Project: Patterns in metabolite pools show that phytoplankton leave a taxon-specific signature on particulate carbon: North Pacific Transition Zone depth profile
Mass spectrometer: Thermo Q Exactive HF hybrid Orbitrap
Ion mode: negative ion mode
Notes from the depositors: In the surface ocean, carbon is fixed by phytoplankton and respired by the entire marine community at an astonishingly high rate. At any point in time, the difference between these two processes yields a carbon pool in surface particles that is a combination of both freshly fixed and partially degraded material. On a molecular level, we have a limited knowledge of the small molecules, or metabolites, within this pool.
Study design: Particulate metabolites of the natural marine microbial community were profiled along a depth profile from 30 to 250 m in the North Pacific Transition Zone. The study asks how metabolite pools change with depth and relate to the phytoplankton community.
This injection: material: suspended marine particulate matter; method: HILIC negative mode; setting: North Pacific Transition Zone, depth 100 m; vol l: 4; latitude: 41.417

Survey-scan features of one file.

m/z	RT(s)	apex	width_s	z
768.003	651	6.4e4	14	-
704.501	651	6.1e4	21	-
834.014	651	5.8e4	14	-
842.002	651	5.8e4	7	-
838.340	651	4.4e4	9	-
520.987	651	2.9e4	13	-
680.995	651	2.5e4	10	-
788.000	651	2.5e4	7	-
327.985	651	1.9e4	14	-
244.986	651	1.5e4	6	-
836.011	652	2.9e5	14	1
300.984	652	1.0e5	9	-
498.659	652	5.9e4	11	-
819.008	652	4.2e4	13	-
330.981	652	3.4e4	13	-
840.503	652	2.4e4	11	-
91.966	653	3.4e5	21	-
127.943	653	2.6e5	25	-
446.654	653	7.6e4	9	-
392.320	653	3.7e4	8	-
430.318	653	3.7e4	10	-
143.969	653	3.2e4	19	-
392.985	653	3.0e4	8	-
497.328	653	2.5e4	9	-
331.980	653	2.3e4	9	-
532.996	653	1.8e4	8	-
798.679	653	1.7e4	6	-
695.334	654	3.0e5	13	1
498.326	654	3.0e5	11	1
496.995	654	1.7e5	10	1
428.320	654	1.3e5	9	-
552.661	654	1.3e5	9	-
444.657	654	1.1e5	10	-
428.986	654	1.1e5	11	-
551.330	654	9.3e4	11	-
480.658	654	9.1e4	10	-
443.991	654	8.0e4	9	-
479.993	654	7.3e4	9	-
836.510	654	7.2e4	9	-
132.954	654	6.5e4	9	-
801.341	654	6.4e4	14	-
730.670	654	6.3e4	12	-
782.342	654	5.8e4	14	-
519.322	654	5.4e4	10	-
606.330	654	5.4e4	11	-
502.320	654	4.8e4	9	-
623.332	654	4.4e4	9	-
835.512	654	4.4e4	10	-
604.332	654	4.0e4	10	-
411.318	654	4.0e4	9	-
622.665	654	4.0e4	14	-
424.992	654	3.5e4	9	-
585.999	654	3.1e4	10	-
536.989	654	2.9e4	6	-
662.663	654	2.8e4	12	-
70.934	654	2.6e4	21	-
821.672	654	2.5e4	13	-
621.336	654	2.4e4	7	-
166.835	654	2.0e4	6	-
727.341	654	2.0e4	7	-
534.997	654	1.6e4	8	-
498.992	655	3.0e5	11	1
694.669	655	3.0e5	13	1
696.000	655	2.9e5	11	1
499.658	655	2.8e5	11	1
497.660	655	2.3e5	10	-
110.916	655	1.8e5	24	-
130.956	655	1.7e5	12	-
427.655	655	1.7e5	9	1
146.966	655	1.4e5	22	-
426.989	655	1.3e5	9	-
208.935	655	1.1e5	8	-
434.491	655	1.0e5	22	-
766.006	655	7.9e4	12	-
658.002	655	7.7e4	14	-
447.320	655	6.4e4	10	-
587.331	655	6.4e4	11	-
732.667	655	6.1e4	4	-
479.327	655	5.5e4	11	-
586.664	655	5.3e4	11	-
839.506	655	5.1e4	12	-
425.658	655	5.0e4	12	-
799.344	655	4.6e4	13	-
286.913	655	4.6e4	7	-
483.321	655	3.7e4	8	-
328.984	655	3.4e4	17	-
639.003	655	3.2e4	8	-
625.330	655	3.1e4	13	-
355.485	655	3.0e4	16	-
483.987	655	2.7e4	9	-
70.956	655	2.6e4	18	-
379.492	655	2.5e4	15	-
390.988	655	2.3e4	8	-
390.322	655	2.2e4	8	-
72.954	655	2.1e4	16	-
72.782	655	2.0e4	8	-
569.664	655	2.0e4	9	-
70.791	655	2.0e4	19	-
806.001	655	1.9e4	6	-
552.994	655	1.8e4	7	-
842.669	655	1.5e4	10	-
515.994	656	3.1e5	23	-
694.003	656	2.4e5	12	1
410.985	656	1.8e5	17	-
840.005	656	1.7e5	16	-
516.659	656	1.3e5	11	-
445.323	656	1.0e5	10	-
660.664	656	8.5e4	10	-
678.333	656	8.3e4	12	-
463.656	656	6.9e4	10	-
840.671	656	6.8e4	13	-
640.334	656	6.4e4	11	-
661.331	656	6.2e4	12	-
232.925	656	5.6e4	7	-
210.931	656	5.1e4	7	-
534.327	656	3.9e4	10	-
443.325	656	3.7e4	13	-
447.985	656	3.2e4	14	-
763.342	656	3.1e4	11	-
288.909	656	2.5e4	6	-
590.658	656	2.4e4	6	-
462.491	656	1.9e4	16	-
172.957	656	1.9e4	7	-
436.988	656	1.7e4	8	-
353.988	657	2.4e5	19	-
553.326	657	1.2e5	11	-
496.329	657	9.4e4	10	-
481.324	657	9.1e4	9	-
642.331	657	8.6e4	10	-
692.006	657	7.2e4	12	1
764.674	657	6.3e4	12	-
786.336	657	6.1e4	11	-
804.004	657	5.8e4	14	-
837.508	657	5.4e4	10	-
486.496	657	5.3e4	17	-
549.998	657	5.3e4	13	-
464.322	657	5.1e4	8	-
587.996	657	4.9e4	12	-
764.008	657	4.9e4	11	-
819.675	657	4.3e4	8	-
821.006	657	3.7e4	8	-
495.664	657	3.3e4	8	-
535.658	657	3.1e4	11	-
704.002	657	2.9e4	4	-
699.329	657	2.9e4	5	-
608.327	657	2.3e4	12	-
463.989	657	3.4e5	19	-
693.338	657	2.3e5	12	1
491.489	657	2.1e5	17	-
785.005	657	1.4e5	17	-
692.672	657	1.3e5	11	1
426.324	657	1.0e5	9	-
659.999	657	1.0e5	8	-
802.007	657	9.4e4	12	-
766.672	657	8.0e4	12	-
767.337	657	7.9e4	13	-
677.667	657	7.9e4	12	-
553.992	657	7.8e4	13	-
834.679	657	7.0e4	14	3
514.663	657	6.4e4	11	-
409.321	657	6.1e4	10	-
781.011	657	5.9e4	7	-
360.978	657	5.6e4	18	-
642.997	657	5.3e4	10	-
606.995	657	5.0e4	13	-
607.662	657	5.0e4	7	-
588.662	657	4.7e4	17	-
386.481	657	4.3e4	16	-
656.670	657	4.1e4	9	-
643.663	657	3.9e4	11	-
818.344	657	3.8e4	5	-
461.660	657	3.6e4	10	-
141.972	657	3.5e4	21	-
391.654	657	3.1e4	10	-
872.678	657	3.1e4	11	-
533.663	657	3.0e4	11	-
603.667	657	2.9e4	7	-
874.009	657	2.4e4	6	-
788.997	657	1.9e4	6	-
383.984	657	1.8e4	13	-
762.678	657	1.8e4	7	-
334.476	657	1.6e4	10	-
409.987	658	4.4e5	23	-
327.487	658	3.8e5	21	-
382.487	658	3.0e5	20	-
461.992	658	3.0e5	17	-
489.492	658	2.9e5	19	-
436.489	658	2.6e5	17	-
517.991	658	2.6e5	23	1
408.988	658	2.4e5	18	-
696.666	658	2.2e5	12	1
435.490	658	2.1e5	20	-
837.342	658	1.9e5	12	-
381.488	658	1.9e5	23	-
437.487	658	1.8e5	23	-
252.974	658	1.7e5	31	-
839.339	658	1.6e5	13	1
836.677	658	1.6e5	14	1
516.992	658	1.5e5	20	3
492.488	658	1.3e5	19	-
730.004	658	1.3e5	8	1
658.667	658	1.3e5	10	-
659.334	658	1.3e5	11	-
513.997	658	1.2e5	25	-
352.990	658	1.2e5	26	-
677.001	658	1.2e5	16	-
445.989	658	1.1e5	8	-
551.995	658	1.1e5	11	-
783.673	658	1.1e5	12	3
385.483	658	1.1e5	17	-
275.481	658	1.0e5	16	-
515.328	658	9.6e4	9	-
785.670	658	9.4e4	9	1
765.340	658	9.4e4	9	-
838.507	658	9.2e4	8	-
550.664	658	9.0e4	11	-
641.000	658	8.9e4	10	-
359.979	658	8.8e4	19	-
697.997	658	8.7e4	11	-
518.656	658	8.1e4	9	3
802.673	658	8.1e4	8	-
481.989	658	7.9e4	12	-
641.665	658	7.9e4	10	-
276.480	658	7.8e4	16	-
605.664	658	7.6e4	10	-
675.003	658	7.3e4	8	1
406.991	658	7.3e4	17	-
410.653	658	7.3e4	11	-
678.998	658	7.2e4	14	1
439.484	658	7.1e4	18	1
800.675	658	6.9e4	13	-
731.335	658	6.9e4	15	-
841.003	658	6.6e4	12	-
675.669	658	6.6e4	11	3
482.655	658	6.3e4	8	-
589.328	658	6.3e4	9	-
787.001	658	5.9e4	14	-
803.336	658	5.7e4	12	-
408.655	658	5.4e4	9	-
462.324	658	5.3e4	8	-
277.478	658	5.3e4	8	-
639.668	658	5.2e4	11	-
604.999	658	5.0e4	10	-
555.323	658	4.9e4	8	-
534.992	658	4.7e4	7	-
679.664	658	4.6e4	10	3
478.661	658	4.6e4	7	-
733.999	658	4.6e4	7	-
728.673	658	4.4e4	13	3
769.334	658	4.4e4	4	-
567.000	658	4.4e4	7	-
781.676	658	4.2e4	12	3
800.010	658	4.2e4	12	-
748.338	658	4.2e4	8	-
758.503	658	3.8e4	8	-
804.670	658	3.8e4	9	-
661.996	658	3.7e4	10	-
836.343	658	3.5e4	18	-
747.673	658	3.4e4	9	-
463.490	658	3.1e4	18	-
644.328	658	3.1e4	6	-
873.344	658	2.8e4	12	-
802.339	658	2.6e4	14	-
659.000	658	2.5e4	7	-
358.481	658	2.5e4	8	-
872.011	658	2.4e4	11	-
464.488	658	2.4e4	14	-
677.334	658	2.4e4	9	-
536.323	658	2.3e4	12	-
785.337	658	2.3e4	11	-
512.998	658	1.9e4	5	-
875.340	658	1.8e4	4	-
435.989	658	1.8e4	4	-
647.504	658	1.7e4	7	-
464.987	659	4.5e5	29	1
357.982	659	3.4e5	23	-
407.990	659	3.1e5	23	-
490.491	659	2.8e5	20	-
383.485	659	2.7e5	18	-
358.981	659	2.6e5	23	-
411.984	659	2.5e5	23	1
487.495	659	1.1e5	23	-
380.490	659	8.8e4	18	-
568.997	659	8.8e4	23	-
571.992	659	8.4e4	7	-
626.993	659	7.9e4	5	-
459.995	659	7.6e4	18	-
657.336	659	6.0e4	8	-
329.982	659	5.6e4	16	-
433.493	659	5.1e4	16	-
768.668	659	4.9e4	14	-
554.657	659	4.7e4	11	-
820.340	659	4.3e4	12	-
540.498	659	3.9e4	8	-
589.994	659	3.7e4	10	-
467.982	659	3.2e4	17	-
489.991	659	2.7e4	13	-
601.490	659	2.5e4	5	-
112.913	659	2.3e4	15	-
521.985	659	2.2e4	9	-
199.970	660	3.5e5	29	-
305.977	660	3.0e5	35	-
488.494	660	2.2e5	22	-
80.974	660	2.2e5	9	-
384.484	660	1.8e5	18	-
624.996	660	1.5e5	8	-
594.500	660	1.1e5	7	-
544.493	660	1.1e5	23	-
621.002	660	9.5e4	5	-
326.488	660	8.5e4	19	-
196.973	660	4.7e4	23	-
274.483	660	4.6e4	18	-
728.008	660	4.3e4	6	-
356.484	660	3.8e4	16	-
651.497	660	3.8e4	8	-
201.967	660	3.7e4	24	-
254.971	660	3.5e4	28	-
573.990	660	3.0e4	7	-
596.996	660	2.3e4	6	-
833.015	660	2.1e4	5	-
176.952	661	1.3e5	32	-
160.841	663	9.3e4	11	-
319.242	663	4.3e4	57	-
148.863	664	3.8e5	4	-
107.035	664	3.3e5	6	-
130.888	664	2.9e5	4	-
128.891	664	2.4e5	4	-
162.838	664	9.6e4	8	-
98.024	664	5.4e4	5	-
84.990	664	4.9e4	9	-
138.875	665	4.4e5	6	-
248.055	665	3.8e5	32	-
162.842	665	3.3e5	5	-
128.900	665	3.2e5	8	-
170.996	665	2.9e5	18	-
164.839	665	2.4e5	5	-
100.970	665	2.1e5	59	-
165.040	665	1.7e5	5	-
140.872	665	1.4e5	6	-
304.017	665	1.3e5	25	-
150.886	665	1.1e5	6	-
152.883	665	1.1e5	14	-
159.066	665	5.1e4	5	-
126.903	666	4.0e5	8	-
196.065	666	2.8e5	28	-
84.950	666	2.7e5	6	-
195.811	666	2.6e5	8	-
197.808	666	2.6e5	18	-
210.932	666	2.5e5	9	-
199.805	666	1.5e5	15	-
215.033	666	1.5e5	6	-
98.948	666	1.4e5	12	-
166.835	666	1.4e5	5	-
186.859	666	1.1e5	4	-
170.833	666	9.8e4	5	-
361.975	666	8.7e4	6	-
140.071	666	7.5e4	14	-
363.973	666	7.1e4	7	-
162.893	666	5.5e4	6	-
60.983	667	4.8e5	4	-
138.859	667	2.0e5	13	-
417.181	667	1.2e5	9	-
174.077	667	8.3e4	5	-
60.870	668	4.0e5	6	-
61.017	668	3.9e5	12	-
99.969	668	3.5e5	50	-
108.937	668	2.3e5	25	-
91.058	668	1.3e5	6	-
306.014	668	1.3e5	10	-
60.974	668	1.1e5	13	-
254.882	668	1.0e5	9	-
215.056	668	9.4e4	6	-
61.010	668	9.0e4	15	-
96.951	668	8.5e4	34	-
90.970	669	4.2e5	8	-
350.868	669	9.0e4	10	-
97.019	669	5.7e4	9	-
124.006	670	2.2e5	10	-
118.903	670	1.5e5	16	-
88.039	670	6.4e4	6	-
168.836	670	6.3e4	8	-
154.062	671	1.2e5	14	-
97.215	671	1.1e5	18	-
96.723	671	9.5e4	24	-
252.885	672	1.0e5	13	-
178.815	673	4.7e5	17	-
95.975	673	1.1e5	6	-
110.934	673	1.1e5	18	-
116.906	673	1.8e5	43	-
60.980	673	1.1e5	13	-
170.833	673	9.5e4	6	-
176.817	674	2.9e5	15	-
180.813	674	2.2e5	15	-
76.958	674	1.1e5	12	-
161.045	674	1.1e5	47	-
72.992	674	1.1e5	10	-
160.896	674	1.0e5	27	-
60.975	674	8.9e4	12	-
162.893	675	7.0e4	7	-
126.935	676	1.1e5	28	-
